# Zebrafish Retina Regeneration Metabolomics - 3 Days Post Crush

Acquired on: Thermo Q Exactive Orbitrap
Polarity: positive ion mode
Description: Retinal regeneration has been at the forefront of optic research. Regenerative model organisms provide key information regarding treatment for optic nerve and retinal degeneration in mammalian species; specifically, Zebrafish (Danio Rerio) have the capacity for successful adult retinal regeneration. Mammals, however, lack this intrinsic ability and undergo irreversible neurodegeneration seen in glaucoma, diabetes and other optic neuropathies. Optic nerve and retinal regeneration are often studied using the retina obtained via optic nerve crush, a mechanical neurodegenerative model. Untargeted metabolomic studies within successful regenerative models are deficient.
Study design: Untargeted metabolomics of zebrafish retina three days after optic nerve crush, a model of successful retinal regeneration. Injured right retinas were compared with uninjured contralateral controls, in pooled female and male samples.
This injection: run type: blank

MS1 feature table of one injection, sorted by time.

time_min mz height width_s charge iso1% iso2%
7.55 283.967 3.1e4 28 - - -
7.57 245.945 4.4e4 91 - - -
7.57 436.785 3.5e4 37 - - -
7.57 352.802 3.2e4 41 - - -
7.57 99.044 2.4e4 9 - - -
7.58 250.880 3.1e4 38 - - -
7.58 102.055 2.5e4 8 - - -
7.58 191.128 2.4e4 10 - - -
7.60 261.917 5.5e4 49 - - -
7.60 120.966 4.3e4 64 - - -
7.60 213.149 2.7e4 13 - - -
7.62 290.872 4.0e4 47 - - -
7.62 148.112 3.5e4 220 - - -
7.62 264.855 2.7e4 25 - - -
7.64 180.990 2.8e4 24 - - -
7.65 305.949 5.1e4 52 - - -
7.65 384.813 4.1e4 48 - - -
7.65 217.103 3.4e4 13 - - -
7.65 224.012 2.8e4 35 - - -
7.67 330.821 3.6e4 38 - - -
7.67 181.988 3.1e4 23 - - -
7.67 271.227 3.1e4 69 - - -
7.67 99.056 3.0e4 38 - - -
7.69 133.134 3.8e4 6 - - -
7.69 112.112 3.0e4 49 - - -
7.69 166.086 2.2e4 12 - - -
7.71 143.070 2.6e4 32 - - -
7.72 238.901 4.6e4 58 - - -
7.72 269.175 2.9e4 89 - - -
7.72 118.095 2.9e4 27 - - -
7.72 97.040 2.8e4 15 - - -
7.72 463.145 2.5e4 7 - - -
7.72 108.074 2.5e4 17 - - -
7.72 123.092 2.4e4 16 - - -
7.74 304.066 3.7e4 89 - - -
7.74 151.131 2.8e4 31 - - -
7.74 194.975 2.7e4 7 - - -
7.76 192.976 4.4e4 13 - - -
7.76 160.144 3.7e4 6 - - -
7.76 178.009 3.3e4 25 - - -
7.76 172.956 2.9e4 34 - - -
7.76 115.088 2.6e4 19 - - -
7.78 240.092 2.5e4 15 - - -
7.79 282.865 4.2e4 46 - - -
7.79 109.084 3.3e4 171 - - -
7.79 203.121 3.1e4 8 - - -
7.79 252.189 2.9e4 20 - - -
7.81 323.080 3.1e4 44 - - -
7.81 278.903 2.8e4 17 - - -
7.81 159.157 2.6e4 9 - - -
7.83 332.842 4.3e4 50 - - -
7.83 228.196 2.9e4 127 - - -
7.83 310.113 2.6e4 41 - - -
7.83 298.877 2.6e4 21 - - -
7.83 300.831 2.3e4 25 - - -
7.84 178.155 5.6e4 7 - - -
7.84 362.875 3.1e4 22 - - -
7.84 185.023 2.5e4 14 - - -
7.86 114.094 4.7e4 31 - - -
7.86 272.906 3.6e4 54 - - -
7.86 152.100 2.5e4 20 - - -
7.86 80.050 2.2e4 8 - - -
7.88 324.877 2.8e4 14 - - -
7.88 148.097 2.6e4 31 - - -
7.88 203.175 2.4e4 6 - - -
7.88 159.102 2.2e4 7 - - -
7.90 304.894 5.4e4 42 - - -
7.90 388.022 3.8e4 40 - - -
7.90 413.266 2.9e4 34 - - -
7.90 213.148 2.9e4 17 - - -
7.90 224.886 2.6e4 23 - - -
7.91 240.131 2.2e4 18 - - -
7.93 218.902 3.2e4 34 - - -
7.93 99.044 2.8e4 12 - - -
7.93 130.050 2.7e4 20 - - -
7.93 125.032 2.2e4 6 - - -
7.95 244.911 4.5e4 59 - - -
7.95 356.909 2.7e4 16 - - -
7.95 354.077 2.6e4 12 - - -
7.95 122.060 2.5e4 5 - - -
7.97 236.907 4.1e4 45 - - -
7.97 207.972 3.4e4 31 - - -
7.97 200.974 3.1e4 18 - - -
7.97 169.095 2.9e4 5 - - -
7.98 234.181 5.3e4 14 - - -
7.98 162.907 3.0e4 24 - - -
7.98 218.920 2.6e4 9 - - -
7.98 179.143 2.4e4 12 - - -
7.98 160.097 2.2e4 7 - - -
8.00 254.899 5.3e4 58 - - -
8.00 249.907 3.9e4 50 - - -
8.00 300.905 3.4e4 54 - - -
8.00 485.999 3.0e4 40 - - -
8.00 284.859 2.9e4 18 - - -
8.00 384.967 2.8e4 19 - - -
8.00 123.044 2.3e4 22 - - -
8.02 115.088 2.4e4 14 - - -
8.02 130.967 2.4e4 9 - - -
8.04 97.040 3.0e4 19 - - -
8.05 428.036 3.1e4 38 - - -
8.07 135.003 4.4e4 52 - - -
8.07 217.113 3.6e4 49 - - -
8.07 200.974 2.9e4 9 - - -
8.07 152.016 2.6e4 89 - - -
8.09 223.889 3.0e4 6 - - -
8.09 108.074 2.8e4 15 - - -
8.09 88.040 2.7e4 38 - - -
8.11 130.056 3.4e4 29 - - -
8.11 118.095 2.8e4 14 - - -
8.11 110.060 2.2e4 9 - - -
8.12 307.892 4.5e4 20 - - -
8.12 237.955 4.3e4 20 - - -
8.12 245.871 4.3e4 9 - - -
8.12 273.022 4.1e4 9 - - -
8.12 309.203 3.2e4 27 - - -
8.12 193.107 3.1e4 22 - - -
8.12 214.939 2.9e4 6 - - -
8.12 159.102 2.8e4 14 - - -
8.12 463.145 2.3e4 21 - - -
8.14 420.319 2.9e4 22 - - -
8.14 242.284 2.7e4 5 - - -
8.14 244.873 2.6e4 12 - - -
8.14 177.127 2.4e4 13 - - -
8.16 115.954 5.1e4 25 - - -
8.16 382.856 4.5e4 10 - - -
8.16 185.023 2.6e4 6 - - -
8.18 265.056 5.2e4 19 - - -
8.18 404.829 4.7e4 4 - - -
8.18 294.878 4.6e4 9 - - -
8.18 166.916 4.4e4 7 - - -
8.18 204.123 3.6e4 12 - - -
8.18 183.965 3.5e4 5 - - -
8.18 245.861 3.0e4 5 - - -
8.18 166.086 2.2e4 8 - - -
8.19 218.975 5.5e4 5 - - -
8.19 306.852 5.5e4 5 - - -
8.19 234.947 5.0e4 6 - - -
8.19 204.909 4.9e4 6 - - -
8.19 278.862 4.9e4 7 - - -
8.19 195.959 4.8e4 5 - - -
8.19 237.945 4.5e4 7 - - -
8.19 222.919 4.3e4 6 - - -
8.19 144.934 4.3e4 5 - - -
8.19 177.948 4.2e4 4 - - -
8.19 236.947 4.1e4 5 - - -
8.19 180.894 4.0e4 5 - - -
8.19 157.061 3.6e4 8 - - -
8.19 244.901 3.4e4 5 - - -
8.19 296.873 3.3e4 4 - - -
8.19 157.080 3.0e4 45 - - -
8.19 313.879 2.7e4 4 - - -
8.19 136.062 2.6e4 15 - - -
8.19 152.100 2.6e4 13 - - -
8.19 222.879 2.5e4 4 - - -
8.19 188.128 2.2e4 5 - - -
8.21 274.891 4.2e4 5 - - -
8.21 115.964 3.6e4 34 - - -
8.21 145.097 3.4e4 13 - - -
8.21 244.864 3.0e4 4 - - -
8.21 250.201 2.8e4 23 - - -
8.21 215.902 2.8e4 4 - - -
8.21 115.087 2.6e4 19 - - -
8.21 108.056 2.5e4 12 - - -
8.23 404.838 3.8e4 10 - - -
8.25 114.094 4.4e4 24 - - -
8.25 264.253 2.9e4 82 - - -
8.26 240.092 2.4e4 12 - - -
8.26 196.928 2.3e4 8 - - -
8.26 102.055 2.1e4 10 - - -
8.26 222.891 2.1e4 6 - - -
8.28 114.957 4.7e4 39 - - -
8.28 306.895 4.5e4 26 - - -
8.28 236.957 3.3e4 24 - - -
8.28 207.972 2.9e4 9 - - -
8.28 298.877 2.4e4 8 - - -
8.30 139.988 4.5e4 47 - - -
8.30 185.077 4.3e4 158 - - -
8.30 240.902 2.8e4 6 - - -
8.30 195.930 2.5e4 7 - - -
8.30 191.128 2.3e4 9 - - -
8.32 388.022 3.4e4 8 - - -
8.32 135.003 3.4e4 9 - - -
8.32 251.164 2.7e4 15 - - -
8.33 226.012 3.6e4 24 - - -
8.33 382.865 3.2e4 7 - - -
8.33 236.907 3.2e4 7 - - -
8.33 163.965 2.9e4 19 - - -
8.33 239.905 2.6e4 5 - - -
8.33 332.842 2.5e4 7 - - -
8.33 82.946 2.4e4 8 - - -
8.35 238.907 4.7e4 52 - - -
8.35 200.974 3.2e4 10 - - -
8.35 244.911 3.2e4 7 - - -
8.35 300.905 2.9e4 8 - - -
8.35 187.096 2.9e4 17 - - -
8.35 278.893 2.8e4 5 - - -
8.35 162.907 2.7e4 9 - - -
8.35 108.074 2.5e4 12 - - -
8.37 289.293 5.2e4 322 - - -
8.37 244.873 3.3e4 9 - - -
